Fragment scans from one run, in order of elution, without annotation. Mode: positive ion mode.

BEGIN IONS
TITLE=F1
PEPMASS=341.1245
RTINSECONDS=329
341.1290 999
339.2503 445
339.0928 261
329.8879 381
323.1182 230
322.9059 247
317.1720 293
305.1192 342
279.8686 505
260.9063 395
243.1591 286
232.9236 236
208.9757 367
203.1802 357
196.0669 244
190.9537 685
172.9400 240
136.9215 279
END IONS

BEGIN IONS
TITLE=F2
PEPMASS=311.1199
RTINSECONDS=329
294.2096 989
293.2090 606
243.0603 893
229.0118 999
224.0653 691
219.0610 818
197.0543 563
163.1493 882
160.9431 457
END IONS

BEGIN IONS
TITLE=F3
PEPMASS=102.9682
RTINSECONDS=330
97.0345 393
88.0223 655
84.9555 213
79.0184 999
END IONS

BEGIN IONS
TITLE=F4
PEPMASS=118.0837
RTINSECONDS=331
118.2523 22
118.0884 999
END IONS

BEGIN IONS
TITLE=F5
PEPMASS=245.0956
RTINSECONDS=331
245.0979 999
211.1107 30
176.1215 92
END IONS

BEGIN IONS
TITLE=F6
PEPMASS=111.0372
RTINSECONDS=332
108.5410 50
107.5151 88
100.5097 145
99.5310 859
98.5107 357
97.7769 36
97.0299 180
90.5263 999
88.0256 153
END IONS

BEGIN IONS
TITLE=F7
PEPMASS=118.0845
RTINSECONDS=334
118.0846 999
118.0367 499
END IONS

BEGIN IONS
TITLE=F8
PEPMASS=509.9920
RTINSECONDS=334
509.9976 306
507.5017 999
499.0059 361
498.5688 345
498.4993 703
480.5077 306
464.8258 292
451.4773 283
449.9704 289
414.7597 371
388.2894 325
358.9175 315
318.8872 332
245.9334 529
187.0496 283
177.1176 283
167.0740 309
159.0326 283
END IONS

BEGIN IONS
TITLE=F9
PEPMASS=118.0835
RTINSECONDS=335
118.0861 999
118.0328 212
END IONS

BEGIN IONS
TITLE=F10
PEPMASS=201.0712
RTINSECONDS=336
201.0747 999
173.9276 398
95.0828 205
END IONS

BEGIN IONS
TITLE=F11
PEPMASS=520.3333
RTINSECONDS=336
520.3402 477
517.0112 112
511.3943 126
509.9884 93
508.0016 241
507.5022 494
498.4983 195
451.4849 108
449.2222 112
346.8728 94
336.1492 246
335.1422 278
318.1413 216
311.0169 88
275.1270 177
233.0798 270
184.0732 999
163.1113 101
END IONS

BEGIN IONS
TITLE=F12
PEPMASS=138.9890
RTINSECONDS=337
120.9825 433
110.0752 247
104.9642 110
102.9692 999
END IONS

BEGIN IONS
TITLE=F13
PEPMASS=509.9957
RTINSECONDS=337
507.4966 929
498.4867 999
494.2939 271
472.8013 239
465.2300 179
451.4904 184
442.7921 217
441.0330 271
440.9961 259
379.1416 244
368.8725 217
364.1865 202
323.8431 264
257.2587 179
239.1220 244
229.9169 394
227.9207 182
124.1190 204
END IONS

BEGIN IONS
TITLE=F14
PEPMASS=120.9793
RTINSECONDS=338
120.9814 488
102.9720 831
84.9585 999
79.0165 419
END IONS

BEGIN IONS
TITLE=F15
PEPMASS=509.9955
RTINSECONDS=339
508.0354 321
507.9922 598
507.4970 999
505.8961 467
505.1359 401
499.0122 514
498.4911 871
461.9779 292
435.7760 365
390.8023 346
306.1704 365
257.9641 314
239.1472 303
222.0848 343
212.2128 416
203.1719 423
166.0771 419
109.1025 361
END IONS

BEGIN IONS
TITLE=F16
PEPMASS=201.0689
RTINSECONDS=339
201.0719 999
184.9361 189
165.1181 172
144.9910 185
END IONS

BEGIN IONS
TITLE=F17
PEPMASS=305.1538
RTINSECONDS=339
305.1566 999
303.2147 63
303.1348 101
303.0503 89
292.9194 145
287.0084 50
249.9035 90
238.1207 141
229.1978 72
212.2342 230
204.9457 132
175.0590 107
113.0553 116
91.0532 251
END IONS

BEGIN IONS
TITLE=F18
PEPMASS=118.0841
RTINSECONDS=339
118.5622 196
118.1670 41
118.0865 999
END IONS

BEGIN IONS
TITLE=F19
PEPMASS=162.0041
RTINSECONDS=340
162.0065 999
138.9883 145
135.0701 199
120.9773 249
102.9630 217
END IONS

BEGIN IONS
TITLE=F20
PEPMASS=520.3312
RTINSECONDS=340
517.0217 79
516.5062 143
510.0119 80
507.9992 121
507.4946 292
502.3272 230
501.0001 64
500.3270 67
499.0212 90
498.4774 73
454.9275 76
345.8794 100
343.7760 62
335.9236 72
275.0785 66
185.0749 154
184.0735 999
104.1058 69
END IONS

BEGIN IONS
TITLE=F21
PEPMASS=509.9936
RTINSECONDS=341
507.9952 357
507.4917 999
498.5087 196
498.4771 389
493.3875 194
480.9514 228
479.8878 255
472.8145 240
460.4868 182
455.9448 205
451.7098 247
451.5024 293
426.8176 238
292.9843 209
283.1720 299
251.0732 176
139.0524 201
89.0607 207
END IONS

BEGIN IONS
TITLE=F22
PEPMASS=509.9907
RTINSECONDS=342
508.2834 328
507.4962 999
507.3961 407
500.5601 500
498.9797 384
498.4896 606
495.0466 310
467.8015 541
438.3218 338
430.1802 430
425.9933 384
424.1385 319
404.7993 426
400.8691 351
372.8578 435
271.1238 426
269.0766 365
234.9960 476
END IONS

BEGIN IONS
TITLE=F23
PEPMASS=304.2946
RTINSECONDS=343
287.1566 177
285.2784 134
279.9135 245
276.8937 222
268.1400 152
257.1822 125
248.8902 159
229.0739 240
212.2397 999
202.9449 183
91.0545 172
END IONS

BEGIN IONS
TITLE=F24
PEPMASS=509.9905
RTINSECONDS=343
508.4873 283
507.6800 202
507.4941 531
504.8623 240
499.1909 190
498.9997 219
498.4939 999
452.8370 233
444.9026 214
434.9377 207
423.6936 192
343.9140 271
320.9168 197
317.2046 214
248.8522 187
235.1506 195
235.0396 219
178.1290 267
END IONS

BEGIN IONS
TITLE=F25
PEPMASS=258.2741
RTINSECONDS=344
258.2773 999
234.9442 82
230.9332 83
197.0730 75
184.1326 62
158.9307 119
129.0880 156
111.0923 12
END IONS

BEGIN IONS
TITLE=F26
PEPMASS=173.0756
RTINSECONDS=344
173.0752 999
167.9462 169
159.9750 126
156.9600 178
130.0489 313
END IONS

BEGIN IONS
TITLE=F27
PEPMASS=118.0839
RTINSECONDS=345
118.0867 999
115.5061 257
END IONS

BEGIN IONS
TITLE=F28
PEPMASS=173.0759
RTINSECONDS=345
173.0761 999
132.9287 163
END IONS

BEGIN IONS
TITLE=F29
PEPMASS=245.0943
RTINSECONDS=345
245.0977 999
207.2342 34
206.1399 203
194.8654 187
END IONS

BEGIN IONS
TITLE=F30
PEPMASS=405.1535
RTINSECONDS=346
403.2128 544
396.1458 460
391.0058 623
389.1451 398
387.1480 415
370.1410 999
369.1392 634
352.1276 404
335.8555 438
310.9157 404
310.8633 494
303.9153 539
295.0304 382
255.0007 561
214.9215 858
193.9882 668
167.1403 438
125.0539 696
END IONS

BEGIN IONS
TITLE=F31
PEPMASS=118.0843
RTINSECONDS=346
118.0855 999
100.0227 81
97.4904 139
END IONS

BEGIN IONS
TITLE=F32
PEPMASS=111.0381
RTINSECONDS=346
108.0125 115
99.0126 945
88.0219 999
END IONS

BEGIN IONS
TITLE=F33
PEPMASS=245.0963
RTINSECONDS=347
245.0978 999
229.0760 165
223.0790 132
212.9738 177
203.1399 124
END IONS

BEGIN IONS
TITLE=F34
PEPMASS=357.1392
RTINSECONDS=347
355.2202 683
355.1354 358
355.0316 691
353.9722 591
339.0341 508
338.9777 849
326.9228 974
312.0082 999
309.1805 666
302.8966 932
264.9956 400
264.2274 915
255.1306 466
244.8982 707
239.1540 591
210.9603 741
172.9442 424
137.0906 541
END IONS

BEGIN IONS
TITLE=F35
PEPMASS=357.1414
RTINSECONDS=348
355.1505 757
341.1349 468
340.8580 461
339.0199 928
338.9052 679
337.1409 757
331.2885 632
331.2154 937
326.9095 671
297.2011 445
280.9202 679
271.0876 999
265.2526 452
263.2330 718
262.9146 601
245.2204 437
172.9408 601
136.1184 726
END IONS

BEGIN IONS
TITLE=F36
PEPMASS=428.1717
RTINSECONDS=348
428.1680 618
425.1683 142
425.1304 144
424.1801 254
423.1725 999
405.1631 628
404.7086 218
393.8166 171
388.8712 144
388.1621 156
387.1599 476
373.1256 182
369.1497 285
359.8710 149
351.1319 183
323.0786 144
277.9976 149
239.0598 183
END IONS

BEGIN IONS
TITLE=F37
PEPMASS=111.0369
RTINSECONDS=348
109.0344 999
103.1214 118
79.0173 917
END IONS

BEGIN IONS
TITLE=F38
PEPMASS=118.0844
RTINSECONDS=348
118.0856 999
101.0277 148
96.0086 264
END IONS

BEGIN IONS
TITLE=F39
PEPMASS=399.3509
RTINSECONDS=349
399.3557 258
297.2965 229
296.2924 999
END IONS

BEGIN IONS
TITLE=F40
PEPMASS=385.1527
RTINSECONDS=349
385.1524 999
376.0127 124
369.1425 188
368.1443 145
367.1467 953
325.1382 257
308.8750 157
305.2000 290
299.9014 121
288.9902 138
288.1853 150
287.1896 344
280.2052 128
269.1774 408
261.1711 348
243.1663 145
239.1102 147
223.1337 295
END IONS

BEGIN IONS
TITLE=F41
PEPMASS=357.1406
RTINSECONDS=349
357.1454 999
355.2413 130
355.1487 699
339.2341 76
338.3381 54
326.9346 101
326.3550 215
311.1510 128
296.2943 218
290.9100 135
275.1487 139
262.9233 126
259.8798 96
245.2456 184
242.2499 105
208.9629 110
193.9548 101
121.1040 159
END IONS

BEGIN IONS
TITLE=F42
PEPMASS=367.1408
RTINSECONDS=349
367.1459 999
365.1638 143
360.3688 155
359.8745 179
349.0695 135
348.0349 181
305.2351 207
305.1969 386
290.8633 172
288.1857 181
287.1909 479
277.1680 161
269.1783 161
243.1646 159
225.1463 143
215.1229 168
195.0960 135
192.8753 163
END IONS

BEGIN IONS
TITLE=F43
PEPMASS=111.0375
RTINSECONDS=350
97.0282 331
96.0104 999
87.0016 470
END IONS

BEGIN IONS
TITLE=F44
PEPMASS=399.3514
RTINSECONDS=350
399.3571 291
297.2986 183
296.2935 999
END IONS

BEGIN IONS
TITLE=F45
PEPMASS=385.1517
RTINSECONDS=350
385.1571 999
376.2120 79
368.1486 180
367.1463 969
349.1375 91
306.2003 158
305.1971 183
288.1939 96
287.1852 186
281.9080 81
261.1691 78
259.1556 122
243.1637 133
241.1488 195
225.1520 169
223.1362 243
222.1214 75
197.1159 98
END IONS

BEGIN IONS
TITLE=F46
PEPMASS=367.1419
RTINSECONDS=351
367.1422 999
365.2252 181
360.4070 232
354.4396 149
349.1404 155
326.8726 143
325.1484 192
323.2040 153
305.1991 562
289.2246 190
287.1980 575
277.2044 145
269.1817 273
262.1643 143
261.1696 464
261.0216 138
243.1578 494
241.1686 166
END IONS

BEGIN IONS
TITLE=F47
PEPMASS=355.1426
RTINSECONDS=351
353.2780 114
343.1834 163
336.9019 92
326.9003 114
319.1317 122
318.9442 125
313.1841 98
305.9557 77
296.2926 999
285.8616 131
254.8734 140
228.9035 115
208.9617 135
190.9520 92
167.1417 88
148.0677 146
142.9359 154
136.9201 92
END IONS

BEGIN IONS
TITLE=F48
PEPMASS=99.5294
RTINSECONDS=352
97.0311 581
91.0235 258
88.0229 999
83.0831 235
END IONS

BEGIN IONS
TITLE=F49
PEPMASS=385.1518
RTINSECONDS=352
385.1552 602
383.2131 234
369.3233 236
368.1476 267
367.7858 267
367.1433 999
366.3465 244
365.9295 313
349.3636 254
324.8548 249
316.1973 264
312.8525 328
307.1787 302
305.1989 508
287.1816 290
261.1744 414
243.1641 330
225.1483 270
END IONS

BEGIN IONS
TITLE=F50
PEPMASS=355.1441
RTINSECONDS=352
355.1469 999
353.2137 237
331.2140 116
296.2975 629
295.1297 218
290.8929 126
258.8732 172
172.1033 237
157.0774 201
142.9423 162
END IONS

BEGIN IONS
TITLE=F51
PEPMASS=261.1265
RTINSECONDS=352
261.1295 999
259.1153 41
257.0771 87
248.0679 66
235.2024 64
230.9314 74
204.0173 51
184.0973 56
END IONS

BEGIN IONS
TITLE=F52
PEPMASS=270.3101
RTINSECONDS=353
270.3112 999
258.9715 84
248.0731 90
244.0873 121
235.0797 91
234.9479 108
215.0543 84
192.9612 97
181.0357 75
175.1417 88
101.0557 125
END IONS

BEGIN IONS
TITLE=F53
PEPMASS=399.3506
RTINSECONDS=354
397.3419 128
389.9977 159
372.9992 108
358.2492 82
356.2876 95
342.2530 82
341.2762 98
328.1877 98
314.9172 161
310.9071 159
297.2990 218
296.8117 157
296.2967 999
286.1029 118
267.0928 105
251.1417 138
173.0256 125
155.0459 103
END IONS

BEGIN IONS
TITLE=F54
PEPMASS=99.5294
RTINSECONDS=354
97.0261 999
88.0219 594
82.0220 357
79.0158 315
END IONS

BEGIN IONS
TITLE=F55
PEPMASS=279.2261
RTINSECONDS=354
262.2252 304
260.9443 285
251.9048 371
251.0399 338
213.8744 301
187.1505 291
179.1412 331
175.1474 364
173.1353 275
163.1099 354
149.1288 341
137.1310 477
136.1200 281
123.1360 397
123.0798 367
111.0837 318
109.0990 261
95.0854 999
END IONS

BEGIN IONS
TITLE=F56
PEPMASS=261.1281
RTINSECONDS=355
259.2781 999
259.1114 805
257.9459 728
239.0691 773
184.1032 406
168.0877 309
END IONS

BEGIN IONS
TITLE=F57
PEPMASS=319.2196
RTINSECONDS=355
319.2209 999
317.2895 170
310.8879 118
304.8985 99
301.7313 34
301.2083 134
300.9339 103
283.0485 43
282.9081 34
280.1516 88
256.2307 148
255.2182 129
235.0495 138
206.2235 205
186.0898 149
107.0884 133
106.0947 217
96.0884 202
END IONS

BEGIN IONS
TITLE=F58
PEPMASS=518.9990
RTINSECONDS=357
518.9960 246
517.3135 246
517.2751 336
513.3746 301
507.5120 830
498.4932 999
481.3051 233
480.4918 238
474.7443 225
452.8336 246
445.3543 214
443.0963 211
432.1846 264
342.9182 280
337.1026 272
266.8490 264
184.0812 230
147.1006 333
END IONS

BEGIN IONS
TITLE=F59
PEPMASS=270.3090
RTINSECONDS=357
270.3096 999
235.9572 126
212.9847 80
191.0565 41
133.9664 87
90.0534 122
83.0848 77
END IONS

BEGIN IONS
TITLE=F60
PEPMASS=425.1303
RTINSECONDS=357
425.1337 999
423.1693 253
406.1617 139
405.1602 335
401.3571 52
401.0906 49
388.1538 83
387.1471 67
369.1166 56
366.9572 56
351.1269 66
329.8996 50
320.8817 52
299.9032 59
278.1131 52
255.9677 54
242.9002 63
149.0556 52
END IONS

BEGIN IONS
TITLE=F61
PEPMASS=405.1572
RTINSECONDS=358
405.1567 811
403.2039 274
403.1526 999
396.8583 330
390.3026 139
389.1542 147
387.1566 377
381.3462 139
370.8912 168
358.8555 180
352.1329 145
350.8552 176
348.0936 330
278.0158 137
269.1215 145
243.0722 141
200.0587 209
104.0709 235
END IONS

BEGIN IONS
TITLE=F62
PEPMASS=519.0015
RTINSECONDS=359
517.3352 712
507.5019 999
503.7932 297
464.8008 293
461.7884 328
457.8851 331
455.8116 437
452.9375 309
439.7549 312
420.7739 347
414.8391 328
411.9061 306
411.8001 368
407.2293 290
366.9345 284
339.9352 506
330.9792 384
236.8593 290
END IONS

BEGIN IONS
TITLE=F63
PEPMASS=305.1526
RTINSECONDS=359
305.1532 999
303.1419 128
275.0441 372
262.7671 319
88.9237 50
END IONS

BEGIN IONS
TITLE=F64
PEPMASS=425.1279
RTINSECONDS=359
423.1719 833
417.1323 352
405.1509 671
404.3020 428
400.8806 504
387.1572 466
377.8760 433
369.8777 381
345.8342 333
338.3964 457
329.8820 390
322.3076 999
320.8784 500
319.8777 457
296.0363 347
233.8938 361
224.9356 400
175.1339 409
END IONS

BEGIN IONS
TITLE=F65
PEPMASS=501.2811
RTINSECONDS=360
483.3312 275
476.7557 288
445.2746 270
433.2276 324
426.8279 241
415.2123 295
369.4132 270
360.8795 252
357.8592 293
336.1462 308
335.1804 344
335.1464 999
318.1454 341
317.1409 462
275.1343 319
248.1420 303
216.9244 259
177.1087 308
END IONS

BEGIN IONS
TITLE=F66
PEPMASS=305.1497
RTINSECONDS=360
289.2023 999
277.1273 742
243.1344 792
END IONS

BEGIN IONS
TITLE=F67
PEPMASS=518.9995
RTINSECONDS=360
517.3588 210
517.0611 219
507.5009 999
498.4879 378
458.8262 251
457.2099 234
450.0051 222
428.1884 236
426.7125 312
411.1696 207
396.2913 219
342.8154 239
280.0618 246
264.1709 222
254.8831 285
227.1991 212
227.0529 256
150.9628 273
END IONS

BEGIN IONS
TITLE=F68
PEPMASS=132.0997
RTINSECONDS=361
132.0999 743
113.9622 999
86.0961 671
END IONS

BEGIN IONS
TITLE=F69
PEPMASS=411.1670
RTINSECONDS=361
411.1707 999
402.8813 67
399.8697 77
394.1707 123
393.1632 207
377.8992 68
359.8749 100
349.2218 82
332.2154 169
331.2149 327
313.2129 77
287.1866 119
261.1736 143
243.1636 200
226.1494 57
172.0255 56
135.0825 57
101.0599 56
END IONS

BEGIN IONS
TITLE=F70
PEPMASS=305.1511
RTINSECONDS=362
303.1386 999
299.8925 864
270.8823 760
242.9025 719
233.2612 114
233.0961 323
233.0700 832
219.8878 219
219.1756 437
END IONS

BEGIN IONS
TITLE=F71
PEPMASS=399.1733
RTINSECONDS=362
399.1754 999
397.1910 73
396.6758 86
383.2841 69
381.1773 175
370.3784 71
365.1739 67
359.2471 77
342.8385 50
319.2180 115
310.3117 75
296.2861 117
293.1015 52
290.8921 56
283.8940 89
283.2642 60
264.1722 46
95.0832 57
END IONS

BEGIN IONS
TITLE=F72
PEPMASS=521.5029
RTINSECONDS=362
518.9280 242
516.5091 219
511.1064 400
507.4979 999
498.4878 605
498.4579 306
458.0276 204
451.3405 179
450.1400 179
427.3473 249
425.1357 175
400.7825 247
393.3000 280
314.8540 188
295.0564 175
263.1016 179
200.9796 171
110.0686 185
END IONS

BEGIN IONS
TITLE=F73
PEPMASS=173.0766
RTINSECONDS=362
173.0776 999
171.1135 185
154.0420 157
148.0463 250
END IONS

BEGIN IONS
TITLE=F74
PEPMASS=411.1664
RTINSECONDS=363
411.1710 999
406.9937 49
398.8903 63
395.1928 90
394.1598 95
393.1613 172
352.9165 73
350.8788 52
349.2212 99
332.2301 89
331.2116 273
305.2006 68
282.9490 85
279.1754 48
262.1753 56
237.0122 63
229.9234 49
223.1392 75
END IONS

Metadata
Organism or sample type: Homo sapiens
MS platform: maXis
Material: facial skin swab
Clinical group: healthy
Extract: ethanol-water 1:1
Method: C18 reverse phase, ESI positive, maXis
Data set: Shiseido skin samples
